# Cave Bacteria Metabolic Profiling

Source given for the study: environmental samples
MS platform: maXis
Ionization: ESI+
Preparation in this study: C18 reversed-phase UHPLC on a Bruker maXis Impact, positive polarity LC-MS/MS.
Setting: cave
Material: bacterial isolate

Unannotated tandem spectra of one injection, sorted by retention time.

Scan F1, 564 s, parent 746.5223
+++ 30-100%: 117.0904, 175.1324, 313.1948, 389.2481, 447.2895, 505.3311, 563.3698 | ++ 10-30%: 108.0856, 115.0735, 157.1086, 184.0747, 233.1765, 387.2349, 420.3409, 448.2981, 503.3127, 545.3603, 621.4138, 677.4324, 679.4563, 680.4540, 737.4937

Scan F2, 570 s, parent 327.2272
+++ 30-100%: 327.2269 | ++ 10-30%: 175.1494 | + 0-10%: 68.9372, 100.0770, 102.0954, 109.0985, 114.0916, 131.1257, 146.0352, 150.0621, 161.1361, 168.1084, 203.0464, 220.8741, 222.2179, 233.8968, 259.7065, 267.1490, 284.0958, 285.2795, 285.3172, 325.2109

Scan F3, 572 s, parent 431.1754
+++ 30-100%: 431.1762 | + 0-10%: 109.1006, 121.9684, 161.1033, 178.9713, 185.1289, 192.1145, 202.0732, 213.0083, 238.2458, 247.2388, 264.2040, 305.9008, 311.1204, 321.2356, 335.1308, 357.1654, 383.2602, 415.1461, 415.2199, 417.1495, 429.3177

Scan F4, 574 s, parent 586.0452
+++ 30-100%: 558.0133 | ++ 10-30%: 475.9876, 559.0113, 583.4131, 586.0476 | + 0-10%: 161.0857, 219.1702, 288.0326, 290.9398, 331.9519, 371.9624, 392.7390, 393.9734, 413.9815, 455.9879, 476.9898, 494.0005, 495.9986, 512.3466, 540.0070, 560.0176, 584.4245

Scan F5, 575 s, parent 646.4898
+++ 30-100%: 646.4901 | + 0-10%: 109.1089, 116.0704, 120.0812, 216.1032, 233.1283, 263.1034, 282.1325, 314.1534, 319.2578, 322.2428, 327.2378, 343.9836, 365.1343, 365.2420, 367.2849, 376.3345, 509.4435, 590.4736, 629.9112, 644.2254, 644.6586

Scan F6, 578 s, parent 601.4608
+++ 30-100%: 601.4612 | + 0-10%: 97.1047, 124.9810, 136.0721, 148.0768, 175.1494, 222.9919, 267.1165, 307.9573, 314.0759, 314.1182, 321.2391, 323.2337, 324.2029, 325.2094, 327.2246, 332.2555, 387.3295, 475.9787, 478.9521, 558.0206, 559.0144

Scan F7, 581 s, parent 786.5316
+++ 30-100%: 786.5344 | ++ 10-30%: 447.2913 | + 0-10%: 81.0727, 99.0783, 157.1059, 175.0915, 215.1437, 229.9275, 233.1687, 235.2149, 245.9195, 389.2454, 466.1402, 469.1603, 505.3327, 523.4639, 563.3685, 564.3702, 677.4456, 679.4673, 737.4912, 784.9468

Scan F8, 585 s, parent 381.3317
+++ 30-100%: 381.3310 | ++ 10-30%: 137.0406, 149.1305, 159.1187, 167.1430, 303.2505, 321.3137, 325.1814, 338.3423 | + 0-10%: 95.0875, 137.1347, 162.0380, 167.0558, 177.1675, 185.1387, 189.1642, 211.1323, 211.1525, 221.1020, 235.1355, 301.1631, 339.2274

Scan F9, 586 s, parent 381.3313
+++ 30-100%: 381.3296 | ++ 10-30%: 95.0840, 100.0749, 109.1000, 111.0441, 114.0929, 127.0783, 128.1203, 139.1428, 163.1467, 230.2417, 263.2321, 270.1265, 340.2441, 349.2195 | + 0-10%: 97.0987, 112.1128, 133.0996, 138.0850, 197.0970, 295.1943, 338.3393

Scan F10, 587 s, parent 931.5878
+++ 30-100%: 931.5889 | + 0-10%: 91.0610, 103.0274, 156.0918, 219.1673, 259.1674, 411.1928, 415.1728, 423.1693, 471.2359, 510.4657, 527.2901, 528.3009, 562.4135, 581.2296, 619.2866, 637.3105, 726.8372, 731.4062, 761.5277, 769.5573, 929.5745

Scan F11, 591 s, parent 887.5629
+++ 30-100%: 887.5662 | + 0-10%: 97.1047, 109.0300, 113.1339, 127.0382, 145.0496, 187.0622, 235.2424, 251.1390, 319.1157, 327.2826, 387.2764, 388.2896, 389.2840, 457.1253, 553.0817, 571.3076, 589.3100, 645.3502, 725.5078, 787.7394, 856.3528

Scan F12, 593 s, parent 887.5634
+++ 30-100%: 887.5643 | ++ 10-30%: 523.4648, 622.0325 | + 0-10%: 164.0046, 165.1602, 183.9381, 190.9009, 197.0610, 203.1257, 217.1652, 219.1911, 247.8424, 255.2348, 290.9614, 323.2194, 327.1587, 349.2235, 369.2695, 402.1942, 703.4764, 725.5067, 751.3524

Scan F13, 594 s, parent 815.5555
+++ 30-100%: 815.5527 | ++ 10-30%: 447.2889 | + 0-10%: 99.0790, 117.0908, 175.1331, 186.1267, 233.1725, 255.1601, 291.2124, 331.2090, 389.2477, 448.1318, 449.1327, 454.2443, 461.3894, 464.1248, 465.1170, 505.3331, 550.4836, 563.3663, 575.5018, 621.4162

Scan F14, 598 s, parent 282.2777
+++ 30-100%: 84.0541, 97.1027, 99.0792, 107.0853, 115.9633, 119.0884, 131.0802, 142.0797, 149.0208, 155.0828, 161.0948, 177.1229, 179.0951, 183.1155, 201.0459, 210.8870, 224.1331, 225.1222, 227.1398, 255.2094, 266.1654, 267.1684

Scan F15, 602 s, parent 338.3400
+++ 30-100%: 338.3383 | ++ 10-30%: 97.1021, 100.0738, 108.0898, 111.1125, 114.0916, 121.1034, 128.1115, 135.1203, 149.1300, 197.0945, 226.2211, 284.2961 | + 0-10%: 112.1235, 137.1302, 168.1780, 169.9847, 219.0763, 235.1266, 254.1215, 280.3029, 312.1555

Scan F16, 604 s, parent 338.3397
+++ 30-100%: 338.3384 | ++ 10-30%: 83.0856, 97.0682, 98.0610, 98.1082, 100.0929, 114.0916, 121.1016, 124.0871, 125.1566, 135.1138, 165.1321, 206.0170, 228.0905, 256.1407, 268.2190, 284.2925, 297.1735 | + 0-10%: 93.0709, 123.8525, 167.1382, 233.2266

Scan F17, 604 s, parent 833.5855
+++ 30-100%: 117.0909, 175.1308, 215.1418, 233.1719, 331.2103, 389.2492, 445.2780, 447.2892, 505.3304, 563.3724, 621.4111, 679.4546, 686.4682, 737.4935, 795.5407 | ++ 10-30%: 108.0857, 157.1053, 186.1228, 313.1971, 448.2924, 564.3804, 738.4941

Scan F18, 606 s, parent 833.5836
+++ 30-100%: 99.0808, 115.0764, 117.0914, 186.1244, 233.1745, 389.2480, 447.2897, 505.3307, 563.3732, 621.4141, 679.4545 | ++ 10-30%: 87.0467, 157.1034, 157.1222, 159.1426, 175.1336, 215.1430, 371.2349, 445.2747, 619.3970, 737.5009, 795.5307

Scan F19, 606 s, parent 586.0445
+++ 30-100%: 558.0148, 586.0437 | ++ 10-30%: 393.9702, 413.9746, 455.9837, 559.0128 | + 0-10%: 99.1228, 99.9954, 192.1348, 208.0218, 267.9456, 303.2297, 391.9660, 411.9809, 437.5106, 456.0550, 456.9842, 475.9894, 493.9937, 496.0037, 558.8865, 560.0271

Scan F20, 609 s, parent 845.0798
+++ 30-100%: 845.0784 | + 0-10%: 117.0905, 157.1184, 175.1302, 186.1225, 215.1412, 233.1727, 234.1797, 244.1649, 331.2078, 389.2482, 390.2550, 447.2872, 505.3299, 563.3682, 621.4128, 622.4196, 679.4622, 680.4537, 737.4923, 795.5441, 843.5710

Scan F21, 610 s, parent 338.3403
+++ 30-100%: 95.0868, 97.0642, 102.0916, 125.0927, 144.1399, 242.2496, 338.3400 | ++ 10-30%: 97.1023, 98.0709, 105.0733, 107.0858, 109.1049, 111.1163, 125.0611, 128.1048, 131.0894, 150.1036, 156.1355, 200.0864, 293.2480, 303.3111, 321.3161

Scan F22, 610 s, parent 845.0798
+++ 30-100%: 845.0779 | + 0-10%: 115.0755, 117.0918, 118.0922, 186.1223, 233.1730, 234.1768, 255.1534, 313.1980, 389.2513, 447.2916, 505.3280, 563.3732, 564.3762, 621.4218, 622.4232, 677.4362, 679.4536, 680.4571, 737.4969, 795.5358, 843.5056

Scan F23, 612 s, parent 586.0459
+++ 30-100%: 558.0146, 586.0459 | ++ 10-30%: 393.9671, 475.9935, 559.0190 | + 0-10%: 133.0863, 137.0990, 167.1537, 206.9626, 235.1451, 243.2236, 248.9735, 268.9261, 288.9336, 290.0079, 391.9778, 413.9725, 455.9855, 466.9269, 496.0063, 558.1044, 571.9489

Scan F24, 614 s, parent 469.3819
+++ 30-100%: 469.3831 | + 0-10%: 101.0598, 131.0871, 154.0944, 160.9798, 168.0621, 169.0841, 179.1017, 191.1075, 207.0970, 211.0980, 221.2265, 225.1671, 259.9181, 272.1595, 296.1654, 299.2532, 312.0503, 422.2668, 437.2906, 449.3352, 467.2963

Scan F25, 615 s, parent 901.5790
+++ 30-100%: 901.5804 | + 0-10%: 109.0984, 115.0724, 115.1096, 117.0949, 145.0509, 151.1610, 177.0458, 208.2109, 220.1749, 225.2214, 327.1765, 369.2647, 370.2680, 387.2747, 388.2669, 389.2733, 568.8666, 721.6646, 739.5292, 740.5280, 748.3821

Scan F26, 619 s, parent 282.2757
+++ 30-100%: 75.0135, 99.0535, 133.0997, 134.0968, 143.0807, 150.0255, 155.0830, 159.1214, 167.0791, 171.1174, 183.1163, 187.1132, 196.0605, 199.1099, 210.8765, 213.1256, 226.1673, 229.1569, 240.2657, 241.0922, 243.2119, 251.0918

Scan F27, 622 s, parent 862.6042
+++ 30-100%: 115.0757, 117.0902, 175.1332, 186.1225, 233.1756, 291.2124, 313.2711, 369.2603, 389.2479, 447.2913, 505.3328, 561.3625, 563.3737, 621.4156, 679.4556, 737.5005, 795.5409 | ++ 10-30%: 183.0634, 314.2776, 371.2407, 390.2495, 796.5386

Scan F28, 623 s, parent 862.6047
+++ 30-100%: 115.0751, 117.0909, 157.1228, 175.1318, 186.1221, 233.1730, 313.2731, 369.2616, 389.2509, 447.2916, 505.3332, 561.3575, 563.3713, 621.4152, 622.4152, 679.4558, 737.4982, 738.5015, 795.5386 | ++ 10-30%: 215.1590, 371.2375, 506.3342

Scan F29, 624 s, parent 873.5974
+++ 30-100%: 873.5980 | ++ 10-30%: 327.2879, 369.2617, 563.3738 | + 0-10%: 115.0762, 117.0892, 157.1197, 175.1335, 183.0643, 186.1254, 233.1757, 355.2807, 389.2498, 447.2914, 448.2931, 505.3305, 506.3370, 621.4117, 679.4567, 737.4968, 795.5428, 853.5839

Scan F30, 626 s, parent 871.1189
+++ 30-100%: 99.0819, 117.0907, 157.1032, 157.1228, 175.1310, 186.1240, 233.1740, 291.2127, 331.2084, 371.2368, 389.2498, 447.2913, 448.2996, 505.3315, 563.3725, 564.3769, 621.4212, 622.4225, 679.4586, 737.5023, 796.5431, 853.5790

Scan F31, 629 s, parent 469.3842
+++ 30-100%: 469.3816 | + 0-10%: 109.0987, 140.0496, 164.0027, 167.9772, 181.0063, 187.0380, 203.0892, 211.1444, 232.1373, 252.0632, 289.1879, 327.1720, 365.3566, 375.3133, 407.3270, 427.3185, 429.2766, 466.5309, 467.0132, 467.1764, 467.3210

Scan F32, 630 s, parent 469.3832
+++ 30-100%: 469.3834 | + 0-10%: 62.0624, 95.0862, 135.1233, 137.0595, 137.1363, 155.1797, 163.1537, 172.9966, 176.9854, 180.0235, 189.0770, 220.1017, 255.1273, 299.2490, 369.2919, 381.2011, 398.2660, 425.1518, 466.3863, 467.2710, 467.5245

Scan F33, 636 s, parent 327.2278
+++ 30-100%: 327.2284 | ++ 10-30%: 97.0304, 107.0859, 220.8698, 243.8852, 251.9118, 283.2015, 325.2153 | + 0-10%: 88.0759, 93.0676, 151.0893, 170.1638, 202.8655, 229.1277, 235.8959, 238.8786, 244.8758, 261.8993, 282.2031, 282.2733, 283.3128, 284.2334

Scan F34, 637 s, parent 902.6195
+++ 30-100%: 902.6210 | + 0-10%: 117.0899, 157.1009, 175.1340, 186.1234, 313.1998, 389.2491, 447.2897, 448.2979, 505.3317, 506.3304, 563.3781, 564.3743, 621.4146, 622.4170, 679.4559, 680.4541, 737.5016, 738.4979, 795.5350, 853.5879, 854.5923

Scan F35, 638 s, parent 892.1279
+++ 30-100%: 117.0904, 157.1028, 157.1228, 175.1329, 186.1223, 233.1754, 291.2151, 331.2085, 389.2477, 447.2950, 505.3347, 561.3541, 563.3698, 621.4156, 679.4592, 737.4925, 795.5345, 853.5835 | ++ 10-30%: 313.2002, 371.2400, 387.2669, 738.5047

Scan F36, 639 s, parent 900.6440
+++ 30-100%: 117.0912, 157.1061, 157.1225, 175.1324, 186.1235, 215.1464, 233.1738, 371.2356, 389.2519, 447.2946, 448.2915, 505.3305, 506.3353, 563.3731, 621.4182, 622.4160, 679.4573, 680.4568, 737.4980, 795.5420, 796.5408, 854.5808

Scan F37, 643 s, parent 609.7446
+++ 30-100%: 609.7433 | ++ 10-30%: 190.9075, 203.0868, 313.1967, 389.2540, 409.2709, 447.2923, 448.2879, 467.8154, 496.3180, 496.8337, 505.3310 | + 0-10%: 133.0886, 174.0776, 175.1313, 179.1048, 351.2249, 366.1098, 380.2647, 438.2932, 564.3815, 583.9583

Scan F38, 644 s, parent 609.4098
+++ 30-100%: 609.4081 | ++ 10-30%: 203.0896, 273.1614, 371.2367, 380.2424, 389.2508, 438.2806, 447.2935, 448.2980, 563.3666 | + 0-10%: 155.0861, 186.1264, 233.1778, 390.2586, 409.7686, 423.1945, 438.7913, 467.3077, 517.3669, 551.3176, 566.5815, 584.4055

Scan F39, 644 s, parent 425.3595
+++ 30-100%: 189.0070, 425.3585 | ++ 10-30%: 116.9870, 118.9647, 125.1615, 130.9987, 155.0364, 156.9807, 158.9949, 162.9915, 167.0343, 169.0280, 173.0131, 174.9852, 181.0552, 184.9876, 185.0157, 191.0016, 191.0217, 199.0018, 213.0391, 378.2102

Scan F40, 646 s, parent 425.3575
+++ 30-100%: 425.3604 | ++ 10-30%: 118.9665, 118.9803, 130.9996, 157.0176, 158.9940, 170.9935, 173.0099, 176.9834, 184.9852, 185.0088, 186.9799, 199.0242, 203.0209, 341.1963 | + 0-10%: 95.0883, 156.9837, 167.0085, 174.9962, 195.0652, 201.0303, 377.2266

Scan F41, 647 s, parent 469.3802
+++ 30-100%: 469.3831 | ++ 10-30%: 287.1771 | + 0-10%: 102.9633, 109.1011, 119.0818, 123.0798, 154.0850, 176.9892, 177.0440, 189.0078, 193.1166, 206.1177, 211.0786, 216.0544, 223.0789, 251.1337, 269.0802, 287.0563, 337.1876, 355.1898, 467.2936, 467.5428

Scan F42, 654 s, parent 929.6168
+++ 30-100%: 929.6147 | + 0-10%: 81.0709, 99.0797, 101.1001, 117.0898, 145.0454, 175.1332, 185.1172, 215.1414, 264.1856, 331.2100, 390.2579, 447.3213, 563.3666, 621.4163, 622.4266, 679.4594, 681.4594, 737.5047, 738.5166, 795.5415, 912.6379

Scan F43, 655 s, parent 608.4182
+++ 30-100%: 608.4191 | + 0-10%: 90.9761, 109.1010, 160.9627, 165.1072, 174.0863, 199.0451, 266.0757, 311.2968, 331.1847, 421.1294, 437.0468, 463.2674, 482.2876, 484.2802, 513.4951, 514.2430, 565.1631, 582.6865, 596.7717, 605.3974, 606.8068

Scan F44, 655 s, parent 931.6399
+++ 30-100%: 929.6157, 931.6388 | + 0-10%: 117.0902, 157.1180, 175.1314, 176.1353, 186.1219, 215.1413, 233.1742, 244.1645, 331.2067, 389.2495, 447.2930, 505.3329, 563.3752, 621.4196, 622.4217, 679.4557, 680.4602, 737.5007, 795.5372, 796.5339

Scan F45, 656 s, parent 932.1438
+++ 30-100%: 929.6104, 932.1445 | ++ 10-30%: 930.6170 | + 0-10%: 87.0438, 99.0801, 175.1331, 186.1249, 215.1423, 244.1623, 291.2183, 389.2514, 390.2565, 447.2886, 563.3761, 564.3798, 621.4181, 622.4193, 679.4550, 680.4601, 737.4961, 795.5388, 853.5798

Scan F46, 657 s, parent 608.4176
+++ 30-100%: 608.4167 | + 0-10%: 85.0304, 111.0405, 160.1039, 175.1369, 177.1683, 189.0055, 209.0589, 233.1869, 238.9836, 251.0108, 273.1680, 300.3097, 301.2094, 302.0449, 327.0881, 327.2296, 390.2510, 471.3413, 483.4320, 605.4339, 606.7775

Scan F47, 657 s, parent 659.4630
+++ 30-100%: 659.4621 | ++ 10-30%: 419.2828 | + 0-10%: 177.1075, 211.1391, 225.2126, 231.2000, 267.1143, 278.2408, 279.2829, 291.2199, 299.2531, 307.0608, 319.1241, 335.1794, 336.2428, 341.3099, 383.1371, 475.3806, 491.2897, 563.2698, 629.0958, 657.4928

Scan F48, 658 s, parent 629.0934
+++ 30-100%: 629.0891 | ++ 10-30%: 117.0937, 175.1335, 186.1192, 313.1973, 389.2483, 409.2691, 438.2922, 447.2907, 448.2978, 467.3098, 505.3322, 554.8766, 621.4144 | + 0-10%: 390.2516, 487.3254, 506.3368, 545.3654, 563.3893, 583.8852, 612.4019, 623.7925

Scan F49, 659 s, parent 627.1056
+++ 30-100%: 117.0897, 175.1361, 313.2029, 331.1995, 351.2261, 409.2633, 438.2853, 447.2963, 467.2963, 505.3340, 563.3787, 565.3902, 622.0259, 623.0414, 624.0286, 624.3952, 625.0297 | ++ 10-30%: 157.1251, 273.1731, 351.7204, 389.2484, 542.0135

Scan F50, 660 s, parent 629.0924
+++ 30-100%: 629.0920 | ++ 10-30%: 117.0917, 380.2436, 389.2500, 409.2659, 438.2866, 438.7832, 447.2908, 496.3279, 525.3520 | + 0-10%: 175.1359, 215.1448, 233.1786, 313.1970, 371.2327, 400.2595, 448.2910, 467.8073, 525.8461, 563.3762, 621.4216, 622.4197

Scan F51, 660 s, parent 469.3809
+++ 30-100%: 469.3841 | ++ 10-30%: 141.0185, 287.1736, 339.1786 | + 0-10%: 104.9739, 153.0249, 154.9672, 168.0241, 185.0080, 189.0556, 200.0082, 201.0189, 204.0228, 211.0785, 219.0271, 227.0390, 247.0617, 253.0811, 341.1683, 359.2887, 401.1402, 467.5300

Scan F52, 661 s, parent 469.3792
+++ 30-100%: 469.3837 | + 0-10%: 133.0888, 140.0759, 153.1021, 159.0117, 168.0652, 191.0040, 195.0649, 199.0273, 215.0446, 245.0723, 262.2314, 287.1739, 335.1466, 339.1819, 343.1706, 348.1967, 358.1216, 365.2169, 384.1026, 423.3186, 467.2892

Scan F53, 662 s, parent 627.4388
+++ 30-100%: 117.0922, 186.1262, 313.2007, 327.2260, 342.2191, 371.2461, 389.2526, 438.2870, 447.2903, 505.3356, 563.3679, 621.4180, 624.0300, 625.3737 | ++ 10-30%: 291.2123, 351.2279, 380.2443, 380.7468, 409.2677, 516.8401, 583.3890, 624.3720

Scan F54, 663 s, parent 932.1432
+++ 30-100%: 932.1428 | + 0-10%: 117.0907, 157.1031, 157.1238, 175.1355, 186.1247, 215.1434, 389.2497, 447.2903, 505.3343, 563.3754, 621.4196, 679.4550, 680.4614, 737.5001, 738.5062, 795.5380, 796.5452, 853.5806, 911.6246, 929.6144, 930.6180

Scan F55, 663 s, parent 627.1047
+++ 30-100%: 313.1970, 389.2488, 438.2828, 496.3269, 496.8290, 505.3340, 563.3696, 564.3766, 621.4133, 624.0298, 624.3762, 625.0350 | ++ 10-30%: 117.0923, 314.2066, 351.2262, 409.2661, 409.7757, 447.2945, 467.8141, 525.3459, 525.8576, 625.3844

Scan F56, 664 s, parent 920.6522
+++ 30-100%: 99.0798, 108.0852, 115.0754, 117.0911, 157.1015, 157.1192, 175.1313, 186.1259, 215.1466, 233.1735, 313.2005, 389.2462, 447.2919, 448.2949, 505.3339, 563.3787, 621.4161, 677.4378, 679.4570, 738.5070, 795.5419, 853.5757

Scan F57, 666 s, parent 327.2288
+++ 30-100%: 327.2292 | ++ 10-30%: 115.9647, 116.9710, 202.8689, 210.8842, 215.8895, 217.8837, 220.8696, 222.8631, 228.8933, 230.8656, 233.8982, 235.8950, 243.8828, 245.8811, 261.8930 | + 0-10%: 117.9760, 223.8634, 238.8783, 251.9120, 256.8936, 325.2110

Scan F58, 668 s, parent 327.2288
+++ 30-100%: 233.8998, 327.2279 | ++ 10-30%: 100.9542, 115.9637, 116.9730, 192.8699, 215.8894, 217.8848, 220.8693, 230.8684, 235.8962, 243.8848, 261.8931, 325.2099 | + 0-10%: 125.1016, 174.9845, 194.8704, 210.8823, 216.8914, 228.8954, 240.8748, 245.8777

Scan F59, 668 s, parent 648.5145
+++ 30-100%: 350.2641, 648.5150 | ++ 10-30%: 299.2569 | + 0-10%: 109.1016, 184.0242, 188.9709, 206.1406, 249.0434, 301.2544, 336.2502, 337.1000, 347.1776, 352.2687, 371.1823, 408.8887, 484.2804, 495.3244, 561.3670, 628.7370, 643.0120, 645.4904, 646.4860

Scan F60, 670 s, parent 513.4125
+++ 30-100%: 513.4102 | ++ 10-30%: 256.2637, 257.2743 | + 0-10%: 88.0780, 101.0730, 179.0704, 179.1848, 180.9827, 212.2352, 218.1338, 228.9961, 231.0126, 233.0595, 233.0926, 273.2403, 283.2596, 284.2741, 311.2915, 347.1849, 381.8115, 426.8031, 469.3454

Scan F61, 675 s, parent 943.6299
+++ 30-100%: 943.6320 | + 0-10%: 109.0990, 137.1669, 139.1505, 145.0502, 157.1149, 177.1153, 233.1779, 254.2524, 299.2576, 377.0337, 397.2917, 429.2778, 594.3949, 600.3705, 632.2757, 744.8499, 782.5741, 815.5096, 899.5482, 901.2600, 940.1672

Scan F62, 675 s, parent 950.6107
+++ 30-100%: 127.0400, 145.0500, 327.2885, 397.2933, 489.2889, 815.5115, 817.5104 | ++ 10-30%: 85.0306, 95.0830, 97.0283, 97.1017, 109.1015, 117.0893, 233.1715, 235.2422, 415.3032, 471.2205, 489.7884, 563.2688, 816.5168, 818.5173, 950.6144

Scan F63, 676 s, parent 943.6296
+++ 30-100%: 943.6326 | + 0-10%: 97.0326, 108.0840, 115.0751, 117.0916, 127.0410, 218.7567, 235.2442, 255.1629, 289.2597, 291.2232, 297.0258, 397.2904, 398.3820, 475.2940, 483.3492, 489.2975, 781.5784, 815.4984, 853.4971, 921.3918, 940.1301
